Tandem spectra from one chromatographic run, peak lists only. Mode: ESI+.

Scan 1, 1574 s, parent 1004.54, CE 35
397.96=1%
415.98=5%
578.05=2%
842.10=1%
872.12=1%
986.17=1%
987.16=2%
1004.17=100%

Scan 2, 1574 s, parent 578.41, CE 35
578.05=100%

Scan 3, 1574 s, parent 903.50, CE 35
254.86=2%
272.88=11%
398.94=9%
416.87=56%
434.99=2%
560.86=2%
578.84=40%
596.82=3%
722.91=2%
740.90=100%

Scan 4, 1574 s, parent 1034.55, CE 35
398.01=1%
416.02=4%
578.04=3%
902.12=1%
903.13=1%
1016.25=1%
1017.22=2%
1034.21=100%

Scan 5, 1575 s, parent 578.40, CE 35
578.02=100%

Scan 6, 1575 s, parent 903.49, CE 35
272.84=11%
398.89=9%
416.91=55%
434.88=3%
560.83=2%
578.84=38%
596.85=3%
722.81=2%
740.89=100%
903.17=3%

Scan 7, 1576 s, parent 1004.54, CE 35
397.98=1%
415.97=5%
578.07=2%
842.12=1%
872.11=1%
986.30=1%
987.30=2%
1004.16=100%

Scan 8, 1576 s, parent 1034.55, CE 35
398.06=20%
416.09=100%
578.12=72%
872.16=14%
902.13=28%
1016.17=22%
1017.31=60%

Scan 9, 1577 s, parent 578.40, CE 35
578.04=100%

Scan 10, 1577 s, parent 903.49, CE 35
272.83=10%
398.91=9%
416.88=55%
434.87=3%
560.86=2%
578.86=38%
597.00=3%
722.94=2%
740.83=100%
884.89=2%

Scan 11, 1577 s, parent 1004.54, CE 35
397.94=1%
415.99=5%
578.06=2%
842.08=1%
872.07=1%
986.21=1%
987.27=2%
1004.15=100%

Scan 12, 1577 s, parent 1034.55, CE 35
398.07=1%
416.02=4%
578.06=3%
871.97=1%
902.15=1%
1016.16=1%
1017.22=3%
1034.16=100%

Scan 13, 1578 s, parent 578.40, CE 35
578.02=100%

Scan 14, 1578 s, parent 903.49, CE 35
254.87=2%
272.78=10%
398.99=7%
416.89=51%
434.82=2%
560.77=2%
578.83=37%
596.82=3%
740.87=100%
903.14=6%

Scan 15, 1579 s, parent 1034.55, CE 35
398.04=1%
416.06=4%
578.13=3%
740.16=1%
871.98=1%
902.11=1%
1016.23=1%
1017.24=3%
1034.18=100%

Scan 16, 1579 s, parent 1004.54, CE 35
398.02=1%
415.99=5%
578.08=2%
842.07=1%
872.08=1%
986.13=1%
987.25=2%
1004.17=100%

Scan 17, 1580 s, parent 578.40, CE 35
578.10=100%

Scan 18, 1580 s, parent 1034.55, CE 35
397.93=1%
415.98=4%
578.09=3%
872.08=1%
902.10=1%
1016.49=1%
1017.37=2%
1034.20=100%

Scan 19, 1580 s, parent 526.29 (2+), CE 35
294.67=12%
324.55=3%
369.96=2%
415.99=11%
435.98=6%
456.25=22%
516.78=5%
525.91=3%
578.00=100%
579.12=8%

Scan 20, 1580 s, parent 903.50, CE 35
272.84=10%
398.84=8%
416.91=52%
434.83=3%
560.95=2%
578.84=38%
596.87=3%
722.94=2%
740.88=100%
903.11=11%

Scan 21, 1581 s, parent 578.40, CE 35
578.06=100%

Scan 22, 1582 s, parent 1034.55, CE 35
397.99=18%
415.98=100%
577.99=71%
872.09=26%
902.04=20%
903.06=13%
1016.18=26%
1017.23=41%

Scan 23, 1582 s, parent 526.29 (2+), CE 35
294.53=12%
369.79=3%
415.92=13%
435.87=8%
455.75=4%
456.39=24%
516.91=4%
525.94=4%
578.01=100%
579.01=13%

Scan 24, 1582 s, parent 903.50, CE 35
272.78=10%
398.92=8%
416.35=3%
416.98=54%
434.90=2%
578.87=37%
596.96=3%
740.86=100%
884.96=3%
903.19=15%

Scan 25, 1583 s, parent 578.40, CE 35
578.02=100%

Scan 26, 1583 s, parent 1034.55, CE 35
398.04=15%
416.05=100%
578.06=55%
872.17=23%
902.14=15%
1016.12=23%
1017.24=62%

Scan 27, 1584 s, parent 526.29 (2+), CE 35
294.58=12%
324.58=4%
416.06=11%
435.72=8%
450.70=3%
455.66=3%
456.34=25%
517.00=4%
577.98=100%
579.02=3%

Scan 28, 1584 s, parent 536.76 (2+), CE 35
536.52=100%
538.56=1%
1016.06=1%
1034.10=4%
1035.16=2%
1036.21=1%

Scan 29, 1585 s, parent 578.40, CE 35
578.07=100%

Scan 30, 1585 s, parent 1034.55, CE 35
397.98=18%
416.04=100%
578.09=58%
872.03=18%
902.17=17%
1016.20=24%
1017.31=48%

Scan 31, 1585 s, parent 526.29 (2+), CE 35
294.59=13%
324.63=4%
369.62=4%
415.98=13%
435.95=5%
451.01=3%
456.25=29%
517.03=4%
578.00=100%
579.03=5%

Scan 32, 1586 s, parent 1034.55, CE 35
398.04=4%
416.07=14%
416.99=18%
578.02=11%
579.10=14%
873.26=4%
903.17=6%
1017.26=7%
1018.35=14%
1034.51=100%

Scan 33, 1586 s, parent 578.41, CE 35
578.03=100%

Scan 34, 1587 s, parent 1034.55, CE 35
398.05=20%
415.99=100%
578.07=70%
872.12=19%
902.09=21%
1016.12=20%
1017.26=57%
1029.62=14%

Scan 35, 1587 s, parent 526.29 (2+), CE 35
294.59=14%
324.68=4%
416.00=13%
435.86=7%
450.81=4%
455.24=2%
456.29=25%
516.90=5%
577.98=100%
579.14=6%

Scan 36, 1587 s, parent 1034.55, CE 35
416.06=21%
416.97=23%
578.12=10%
579.08=16%
873.14=6%
903.25=7%
1017.18=8%
1018.20=16%
1030.24=4%
1034.53=100%

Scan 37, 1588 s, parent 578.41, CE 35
578.08=100%

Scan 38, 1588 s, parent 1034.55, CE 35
397.95=15%
415.99=100%
578.04=68%
872.07=18%
902.14=18%
1016.16=21%
1017.19=66%
1029.77=18%

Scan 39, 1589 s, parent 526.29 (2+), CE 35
294.57=14%
324.55=5%
415.97=15%
435.89=7%
441.65=3%
456.27=27%
516.79=5%
526.01=5%
578.03=100%
579.06=3%

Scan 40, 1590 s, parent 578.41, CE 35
578.04=100%

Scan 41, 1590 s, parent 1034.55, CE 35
397.97=1%
416.01=5%
578.03=3%
872.09=1%
902.11=1%
1016.19=1%
1017.31=2%
1034.18=100%

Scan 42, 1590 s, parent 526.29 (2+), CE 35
294.63=13%
416.00=16%
435.87=8%
442.01=6%
455.73=8%
456.36=22%
516.66=6%
525.99=5%
577.98=100%
579.17=6%

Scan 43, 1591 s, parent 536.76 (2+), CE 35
536.57=100%
538.70=1%
1016.11=1%
1034.07=4%
1035.20=2%
1036.26=2%

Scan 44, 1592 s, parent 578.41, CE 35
578.08=100%

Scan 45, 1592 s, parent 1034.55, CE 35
398.04=17%
416.07=100%
578.05=58%
872.21=21%
902.20=20%
903.08=12%
1016.18=30%
1017.22=60%

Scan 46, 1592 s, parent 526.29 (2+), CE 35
294.57=12%
415.94=18%
435.79=8%
441.78=5%
456.32=23%
507.77=4%
516.83=5%
525.98=7%
578.04=100%
579.12=5%

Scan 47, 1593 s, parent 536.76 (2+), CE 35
536.37=100%
537.01=65%
539.24=1%
1016.20=1%
1017.17=1%
1034.08=5%
1035.10=3%
1036.03=2%

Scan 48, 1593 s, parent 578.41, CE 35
578.12=100%

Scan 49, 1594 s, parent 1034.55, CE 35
397.89=19%
415.97=100%
578.10=76%
740.16=14%
872.08=14%
902.08=19%
903.22=13%
1016.13=32%
1017.18=60%

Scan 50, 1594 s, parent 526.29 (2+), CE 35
294.58=13%
415.96=18%
426.96=5%
435.84=5%
441.82=6%
455.68=6%
456.41=21%
507.77=5%
516.89=8%
578.03=100%

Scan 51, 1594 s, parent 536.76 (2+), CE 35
536.56=100%
538.35=1%
1016.09=1%
1034.14=4%
1035.16=2%
1036.14=2%

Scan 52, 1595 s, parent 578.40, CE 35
578.06=100%

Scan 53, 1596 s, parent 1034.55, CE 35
397.93=17%
416.00=100%
578.09=78%
872.07=16%
902.14=18%
903.22=12%
1016.16=28%
1017.19=57%

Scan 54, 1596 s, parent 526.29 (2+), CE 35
294.55=15%
324.55=5%
416.01=17%
435.90=8%
441.79=7%
455.63=5%
456.30=25%
516.84=6%
577.99=100%
579.03=5%

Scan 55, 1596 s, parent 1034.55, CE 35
397.98=20%
398.96=20%
415.90=79%
417.01=100%
578.03=40%
579.09=74%
873.22=26%
903.19=28%
1017.08=44%
1018.15=64%

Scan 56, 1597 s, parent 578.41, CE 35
578.11=100%

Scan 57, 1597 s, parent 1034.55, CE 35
398.07=1%
416.01=4%
578.10=3%
872.14=1%
902.03=1%
1016.20=1%
1017.20=3%
1034.20=100%

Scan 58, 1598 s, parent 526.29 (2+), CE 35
294.55=12%
324.44=5%
416.00=16%
435.80=8%
441.82=4%
455.64=4%
456.40=22%
508.04=4%
516.97=4%
577.98=100%

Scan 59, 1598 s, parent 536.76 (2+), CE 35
536.62=100%
538.93=1%
1016.24=1%
1034.30=3%
1035.22=2%
1036.11=2%

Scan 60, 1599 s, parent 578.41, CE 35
578.02=100%

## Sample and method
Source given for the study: Solanum lycopersicum
Instrument: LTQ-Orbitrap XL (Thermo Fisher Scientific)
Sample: dev stage: stage 1 fruit; cultivar: Micro-Tom; organism: Solanum lycopersicum; ecotype: Micro-Tom; tissue: fruit
Dataset: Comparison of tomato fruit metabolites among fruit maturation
